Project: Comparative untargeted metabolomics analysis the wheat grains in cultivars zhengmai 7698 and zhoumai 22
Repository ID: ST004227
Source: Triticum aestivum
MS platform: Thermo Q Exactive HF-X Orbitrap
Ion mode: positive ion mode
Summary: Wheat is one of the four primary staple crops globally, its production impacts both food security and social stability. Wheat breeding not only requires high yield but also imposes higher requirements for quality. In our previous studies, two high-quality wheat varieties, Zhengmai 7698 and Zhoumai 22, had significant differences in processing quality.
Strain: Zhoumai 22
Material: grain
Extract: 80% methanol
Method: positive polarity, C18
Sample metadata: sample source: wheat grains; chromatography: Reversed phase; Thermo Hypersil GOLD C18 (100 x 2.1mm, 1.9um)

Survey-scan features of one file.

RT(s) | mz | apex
498 | 369.2309 | 1.2e7
498 | 411.2092 | 9.8e6
498 | 479.1968 | 7.2e6
498 | 405.1923 | 6.7e6
498 | 245.2264 | 5.8e6
498 | 394.3290 | 5.8e6
498 | 367.2141 | 4.6e6
498 | 792.5307 | 3.8e6
499 | 299.2580 | 9.2e6
499 | 165.0911 | 6.4e6
500 | 437.3025 | 6.4e6
500 | 308.2947 | 5.9e6
500 | 493.4226 | 5.2e6
500 | 431.3883 | 5.3e6
501 | 791.5272 | 7.5e6
502 | 355.1525 | 8.7e6
502 | 479.2767 | 3.9e6
503 | 297.2424 | 8.2e6
503 | 789.3875 | 1.3e7
503 | 366.2614 | 7.5e6
503 | 342.2403 | 5.7e6
503 | 314.2090 | 5.1e6
504 | 304.2627 | 7.7e6
505 | 278.6392 | 4.6e6
505 | 518.3240 | 2.7e7
505 | 293.2087 | 1.4e7
505 | 306.2790 | 4.5e6
505 | 357.1468 | 4.1e6
506 | 395.3671 | 1.0e7
506 | 782.4724 | 7.8e6
507 | 476.2770 | 2.4e7
507 | 520.2410 | 9.9e6
507 | 467.3133 | 8.4e6
507 | 627.3349 | 7.8e6
507 | 371.1012 | 5.7e6
507 | 542.2489 | 5.0e6
507 | 223.0637 | 4.9e6
507 | 297.0825 | 3.9e6
508 | 358.3677 | 2.6e7
508 | 263.1981 | 5.0e6
